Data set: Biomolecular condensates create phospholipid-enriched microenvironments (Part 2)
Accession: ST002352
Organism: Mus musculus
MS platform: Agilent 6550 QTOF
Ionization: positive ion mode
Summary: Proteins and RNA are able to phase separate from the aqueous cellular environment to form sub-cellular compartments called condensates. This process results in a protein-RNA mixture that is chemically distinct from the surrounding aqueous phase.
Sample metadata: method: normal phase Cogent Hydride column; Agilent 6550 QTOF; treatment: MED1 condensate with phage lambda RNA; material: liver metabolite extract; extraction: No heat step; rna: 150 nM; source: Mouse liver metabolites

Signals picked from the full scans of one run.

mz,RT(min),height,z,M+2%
662.1,0.60,1.6e5,1,-
391.3,0.60,1.5e5,1,-
679.1,0.60,1.4e5,1,-
978.1,0.60,7.8e4,1,-
691.0,0.60,6.7e4,-,-
149.0,0.60,4.9e4,-,-
145.0,0.60,4.5e4,-,-
136.1,0.60,3.9e4,-,-
1007.1,0.60,3.9e4,-,-
372.3,0.60,3.6e4,1,-
675.1,0.60,3.3e4,1,-
317.1,0.61,1.2e6,1,2
346.0,0.61,5.2e5,1,3
650.1,0.61,3.1e5,1,7
419.1,0.61,2.5e5,1,5
609.1,0.61,2.0e5,1,6
89.1,0.61,2.0e5,-,-
638.1,0.61,9.7e4,1,-
342.0,0.61,7.8e4,1,-
160.1,0.61,7.4e4,-,-
110.1,0.61,6.5e4,-,-
451.1,0.61,6.3e4,1,-
433.1,0.61,6.1e4,-,-
925.2,0.61,4.9e4,1,-
235.1,0.61,4.4e4,-,-
954.1,0.61,4.1e4,1,-
966.2,0.61,4.1e4,-,-
129.1,0.61,4.0e4,-,-
344.0,0.61,3.9e4,-,-
353.9,0.61,3.7e4,-,-
633.1,0.61,3.7e4,1,-
437.1,0.61,3.5e4,-,-
355.0,0.61,3.4e4,-,-
325.3,0.61,3.3e4,-,-
283.2,0.63,5.7e4,-,-
382.0,0.63,4.3e4,-,-
269.2,0.65,9.1e4,-,-
131.1,0.65,5.6e4,-,-
327.3,0.66,5.6e4,-,-
271.2,0.66,5.0e4,1,-
327.2,0.66,4.0e4,-,-
339.3,0.66,3.3e4,-,-
299.3,0.68,6.6e4,1,-
285.2,0.68,5.0e4,-,-
201.1,0.70,4.2e5,1,-
229.1,0.70,3.8e4,1,-
186.1,0.70,3.6e4,-,-
269.2,0.73,9.6e4,-,-
269.2,0.73,7.0e4,-,-
255.2,0.75,8.6e4,1,-
313.3,0.75,8.4e4,-,-
341.3,0.75,5.6e4,-,-
313.2,0.75,5.1e4,-,-
338.3,0.75,4.2e4,-,-
299.2,0.76,7.4e4,-,-
255.2,0.76,7.4e4,1,-
202.1,0.76,6.8e4,-,-
237.1,0.76,4.7e4,-,-
297.3,0.78,6.8e4,1,-
283.2,0.78,6.4e4,-,-
299.2,0.78,5.1e4,-,-
307.1,0.80,2.8e6,1,2
293.1,0.81,7.4e6,1,2
89.1,0.81,2.4e5,-,-
292.1,0.81,1.9e5,-,-
61.0,0.81,6.6e4,-,-
901.2,0.81,3.4e4,1,-
264.1,0.83,8.6e4,-,-
257.2,0.83,5.3e4,-,-
297.2,0.85,7.2e4,1,-
369.3,0.85,3.5e4,-,-
491.3,0.86,5.3e4,-,-
316.2,0.88,3.5e4,-,-
646.3,0.90,4.6e4,1,-
327.3,0.90,4.6e4,-,-
660.3,0.90,4.1e4,1,-
341.3,0.91,5.9e4,-,-
341.3,0.91,4.5e4,-,-
344.3,0.91,3.7e4,1,-
257.2,0.93,5.7e4,-,-
475.3,0.93,5.3e4,1,-
313.3,0.94,8.8e4,-,-
492.3,0.94,4.5e4,1,-
343.3,0.94,4.3e4,1,-
372.3,0.94,3.6e4,1,-
504.3,0.96,1.3e6,1,5
487.3,0.96,2.5e5,1,6
532.4,0.96,7.8e4,1,-
297.3,0.96,7.2e4,1,-
545.3,0.96,7.1e4,1,19
327.3,0.96,6.9e4,-,-
341.3,0.96,5.9e4,-,-
432.2,0.96,5.6e4,-,-
565.3,0.96,4.6e4,1,-
329.3,0.96,4.3e4,-,-
374.3,0.96,3.9e4,1,-
369.3,0.96,3.7e4,-,-
181.1,0.96,3.6e4,-,-
353.3,0.96,3.4e4,-,-
60.0,0.98,1.4e5,-,-
202.1,1.04,3.7e4,1,-
346.3,1.04,3.6e4,-,-
355.3,1.09,3.8e4,1,-
496.3,1.11,8.6e4,1,14
285.2,1.11,6.4e4,1,-
246.2,1.11,4.3e4,-,-
360.3,1.11,4.0e4,1,-
286.2,1.11,3.8e4,-,-
241.2,1.13,9.6e4,-,-
213.1,1.13,5.7e4,1,-
257.2,1.13,5.3e4,-,-
342.3,1.13,4.0e4,-,-
328.3,1.13,3.9e4,-,-
209.2,1.13,3.4e4,-,-
302.2,1.13,3.4e4,-,-
297.3,1.14,7.6e4,1,-
327.3,1.14,7.5e4,1,-
332.2,1.14,3.6e4,-,-
353.2,1.16,6.9e4,1,-
271.2,1.16,6.7e4,-,-
199.1,1.16,3.8e4,-,-
316.3,1.16,3.7e4,-,-
227.2,1.18,7.6e4,1,-
131.1,1.18,6.9e4,-,-
315.3,1.18,5.6e4,1,-
330.3,1.18,5.3e4,-,-
311.3,1.18,4.8e4,-,-
300.3,1.18,3.8e4,-,-
325.3,1.18,3.8e4,-,-
358.3,1.18,3.6e4,-,-
353.3,1.18,3.4e4,-,-
211.1,1.18,3.3e4,1,-
285.2,1.19,9.0e4,-,-
241.2,1.19,8.0e4,1,-
341.3,1.19,6.7e4,1,-
59.1,1.19,5.0e4,-,-
243.2,1.19,4.7e4,1,-
339.3,1.19,4.5e4,1,-
195.1,1.19,4.5e4,-,-
369.3,1.19,4.2e4,1,-
374.3,1.19,4.1e4,1,-
229.1,1.19,4.0e4,-,-
346.3,1.19,4.0e4,-,-
344.3,1.19,3.7e4,-,-
239.2,1.19,3.5e4,-,-
223.2,1.19,3.3e4,-,-
313.3,1.21,9.8e4,1,-
283.3,1.21,7.4e4,1,-
355.3,1.21,5.6e4,1,-
213.2,1.21,5.5e4,1,27
301.2,1.21,5.4e4,-,-
287.2,1.21,4.1e4,1,19
123.1,1.21,3.9e4,-,-
251.0,1.23,2.4e5,-,-
331.1,1.23,1.5e5,1,9
315.1,1.23,1.3e5,1,-
464.3,1.23,1.2e5,1,9
269.2,1.23,1.2e5,1,-
415.2,1.23,1.1e5,-,-
255.2,1.23,9.6e4,1,-
299.3,1.23,8.5e4,-,-
297.3,1.23,8.1e4,1,-
327.3,1.23,7.8e4,-,-
271.2,1.23,7.3e4,1,-
227.2,1.23,7.2e4,-,-
283.2,1.23,7.1e4,-,-
200.1,1.23,7.1e4,-,-
257.2,1.23,5.9e4,1,-
311.3,1.23,5.7e4,-,-
325.3,1.23,5.1e4,1,-
276.2,1.23,5.0e4,1,-
329.1,1.23,5.0e4,-,-
330.3,1.23,4.8e4,-,-
314.3,1.23,4.8e4,-,-
329.3,1.23,4.8e4,-,-
343.3,1.23,4.7e4,-,-
357.3,1.23,4.2e4,-,-
482.3,1.23,4.0e4,1,-
655.3,1.23,3.9e4,-,-
370.3,1.23,3.9e4,-,-
243.2,1.23,3.8e4,-,-
260.2,1.23,3.8e4,1,-
181.1,1.23,3.7e4,-,-
287.2,1.23,3.4e4,1,-
500.3,1.24,4.0e4,1,-
869.4,1.28,6.9e5,1,17
792.6,1.28,1.5e5,1,17
801.6,1.28,1.2e5,1,15
927.4,1.28,4.2e4,1,-
1177.5,1.29,7.5e4,1,29
708.5,1.29,3.6e4,1,-
885.4,1.31,4.0e6,1,17
663.5,1.31,3.2e6,1,10
902.4,1.31,1.1e6,1,17
1345.1,1.31,2.3e5,1,10
680.5,1.31,1.9e5,1,12
1345.6,1.31,1.9e5,1,-
1344.6,1.31,1.2e5,-,-
902.9,1.31,8.3e4,-,-
623.4,1.31,4.4e4,1,-
31.6,1.31,4.2e4,-,-
31.5,1.31,4.0e4,-,-
721.5,1.32,2.2e5,1,13
647.5,1.32,1.7e5,1,11
943.4,1.32,1.4e5,1,19
473.3,1.32,5.2e4,-,-
654.3,1.34,1.9e5,1,8
637.3,1.34,7.3e4,1,-
420.3,1.36,2.6e5,1,9
442.3,1.36,5.5e4,1,-
313.3,1.36,4.5e4,-,-
313.1,1.38,8.5e4,1,-
149.0,1.38,8.5e4,-,-
579.5,1.38,6.9e4,-,-
561.5,1.38,3.4e4,-,-
502.3,1.39,5.6e6,1,5
485.3,1.39,4.1e6,1,6
543.3,1.39,6.9e5,1,6
438.3,1.39,3.8e5,1,13
337.2,1.39,2.2e5,1,21
530.3,1.39,1.7e5,1,-
133.1,1.39,9.5e4,-,-
327.1,1.39,7.5e4,-,-
189.1,1.39,6.4e4,-,-
149.1,1.39,5.3e4,-,-
351.2,1.39,4.0e4,-,-
171.1,1.39,3.8e4,-,-
325.2,1.39,3.5e4,-,-
467.3,1.39,3.3e4,-,-
452.3,1.41,3.0e5,1,27
392.3,1.41,1.1e5,-,-
523.2,1.41,4.8e4,-,-
534.3,1.43,5.1e4,-,-
414.2,1.43,3.3e4,-,-
393.3,1.44,1.5e7,1,3
376.3,1.44,5.3e6,1,3
751.5,1.44,3.1e5,1,13
434.3,1.44,1.8e5,1,-
198.2,1.44,1.5e5,-,-
366.4,1.44,1.0e5,1,-
768.5,1.44,1.0e5,1,-
211.2,1.44,8.5e4,-,-
256.2,1.44,8.4e4,-,-
421.3,1.44,7.0e4,1,-
338.3,1.46,6.8e6,1,3
226.2,1.46,2.2e6,1,-
244.2,1.46,7.8e5,1,-
208.2,1.46,3.0e5,-,-
771.6,1.46,1.6e5,-,-
191.1,1.46,1.3e5,1,-
254.2,1.46,1.2e5,-,-
173.1,1.46,9.7e4,-,-
337.3,1.46,7.3e4,-,-
193.2,1.46,6.9e4,-,-
163.1,1.46,6.2e4,-,-
272.2,1.46,5.5e4,-,-
424.3,1.46,3.6e4,-,-
228.2,1.47,1.6e6,1,3
675.7,1.47,7.3e5,1,15
354.3,1.47,4.6e5,1,8
209.2,1.47,2.4e5,1,-
444.4,1.47,2.2e5,-,-
334.3,1.47,7.7e4,1,-
310.3,1.47,5.7e4,-,-
242.2,1.47,5.6e4,-,-
284.3,1.47,5.4e4,-,-
200.2,1.47,5.2e4,-,-
95.1,1.47,4.9e4,-,-
431.4,1.47,4.6e4,-,-
224.2,1.47,4.4e4,-,-
673.7,1.47,4.0e4,1,-
415.2,1.49,1.5e5,1,-
282.3,1.49,1.1e5,1,-
242.2,1.49,1.0e5,-,-
369.3,1.49,4.8e4,-,-
212.2,1.49,4.5e4,-,-
336.3,1.51,1.4e6,1,-
352.3,1.51,1.2e6,1,-
170.1,1.51,9.1e4,1,-
409.3,1.51,8.7e4,-,-
432.2,1.51,8.5e4,1,-
212.2,1.51,6.7e4,-,-
188.1,1.51,4.4e4,1,-
109.1,1.51,4.3e4,-,-
518.3,1.51,4.0e4,1,-
326.3,1.51,3.6e4,-,-
387.2,1.52,8.7e5,1,4
404.2,1.52,4.2e5,1,5
388.2,1.52,2.0e5,1,-
480.3,1.52,1.2e5,1,10
172.1,1.52,1.0e5,-,-
533.3,1.52,9.0e4,-,-
445.2,1.52,8.7e4,1,-
334.3,1.52,8.7e4,1,-
348.3,1.52,7.9e4,1,-
256.3,1.52,7.4e4,-,-
412.4,1.52,6.4e4,1,21
498.3,1.52,6.1e4,1,-
105.1,1.52,4.1e4,-,-
267.1,1.52,3.6e4,-,-
153.1,1.52,3.3e4,-,-
448.4,1.54,4.7e4,-,-
319.3,1.54,4.6e4,1,-
195.1,1.54,3.6e4,-,-
370.3,1.56,4.1e5,1,7
368.3,1.56,2.3e5,1,-
298.3,1.56,1.7e5,1,-
384.3,1.56,6.6e4,-,-
313.3,1.56,4.3e4,-,-
109.1,1.56,3.9e4,-,-
230.2,1.56,3.7e4,-,-
350.3,1.57,1.5e5,1,-
296.3,1.57,1.3e5,-,-
400.3,1.57,8.7e4,1,-
353.2,1.57,5.4e4,-,-
269.2,1.57,5.3e4,-,-
402.3,1.57,4.2e4,1,-
428.4,1.57,3.7e4,1,-
420.3,1.57,3.6e4,-,-
325.3,1.57,3.5e4,-,-
239.2,1.57,3.5e4,-,-
382.3,1.57,3.3e4,-,-
372.3,1.59,2.6e5,1,-
280.3,1.59,1.7e5,1,-
256.2,1.59,1.6e5,-,-
394.4,1.59,7.7e4,1,-
123.1,1.59,6.6e4,-,-
97.1,1.59,4.4e4,-,-
314.3,1.59,4.0e4,-,-
386.3,1.61,1.6e5,1,-
258.2,1.61,3.3e4,-,-
228.2,1.62,1.1e6,1,-
382.0,1.62,1.0e5,1,-
286.2,1.62,4.6e4,-,-
355.0,1.62,4.3e4,-,-
347.2,1.62,4.1e4,-,-
384.0,1.62,4.0e4,-,-
272.2,1.64,7.3e4,1,-
254.2,1.64,6.0e4,-,-
401.2,1.64,5.6e4,-,-
283.1,1.64,5.5e4,-,-
214.2,1.66,2.3e5,1,-
438.4,1.66,1.6e5,1,-
388.3,1.66,5.5e4,-,-
437.4,1.66,4.6e4,-,-
251.0,1.67,6.0e5,1,-
181.0,1.67,1.8e5,-,-
654.3,1.67,9.4e4,1,25
59.1,1.67,8.7e4,-,-
198.1,1.67,6.3e4,-,-
424.4,1.67,4.4e4,1,-
239.1,1.67,4.3e4,-,-
258.2,1.67,3.9e4,-,-
279.1,1.67,3.8e4,-,-
314.3,1.67,3.7e4,-,-
362.1,1.69,2.3e5,-,-
208.0,1.69,1.4e5,-,-
359.3,1.69,4.6e4,1,-
179.0,1.69,4.1e4,-,-
364.1,1.69,4.1e4,-,-
453.4,1.69,3.5e4,-,-
526.4,1.71,2.2e5,-,-
570.5,1.71,2.1e5,-,-
554.3,1.71,1.7e5,-,-
512.4,1.71,5.7e4,-,-
256.1,1.71,4.9e4,-,-
330.3,1.71,3.6e4,-,-
533.3,1.72,2.3e6,1,8
480.3,1.72,1.5e6,1,13
498.3,1.72,8.2e5,1,8
516.3,1.72,6.1e5,1,-
315.1,1.72,5.1e5,1,-
462.3,1.72,3.1e5,1,23
531.3,1.72,1.3e5,-,-
264.1,1.72,1.3e5,-,-
514.3,1.72,1.2e5,1,-
590.2,1.72,8.9e4,-,-
466.2,1.72,8.7e4,-,-
316.1,1.72,6.2e4,-,-
496.3,1.72,5.6e4,-,-
620.4,1.74,3.9e4,-,-
292.1,1.76,3.9e5,-,-
808.4,1.76,9.5e4,-,-
257.2,1.76,9.1e4,-,-
329.1,1.76,8.8e4,-,-
614.5,1.76,8.7e4,1,-
502.3,1.76,8.2e4,-,-
307.1,1.77,8.6e6,1,2
385.1,1.77,3.6e4,-,-
59.1,1.79,7.9e4,-,-
345.1,1.79,4.2e4,-,-
174.1,1.79,3.9e4,-,-
772.6,1.80,6.3e4,-,-
664.5,1.80,4.4e4,-,-
658.5,1.82,8.9e4,1,-
331.1,1.89,3.1e5,1,9
145.1,1.94,3.3e4,-,-
121.1,1.95,4.3e4,-,-
227.2,1.97,5.4e4,-,-
89.1,1.99,2.1e5,-,-
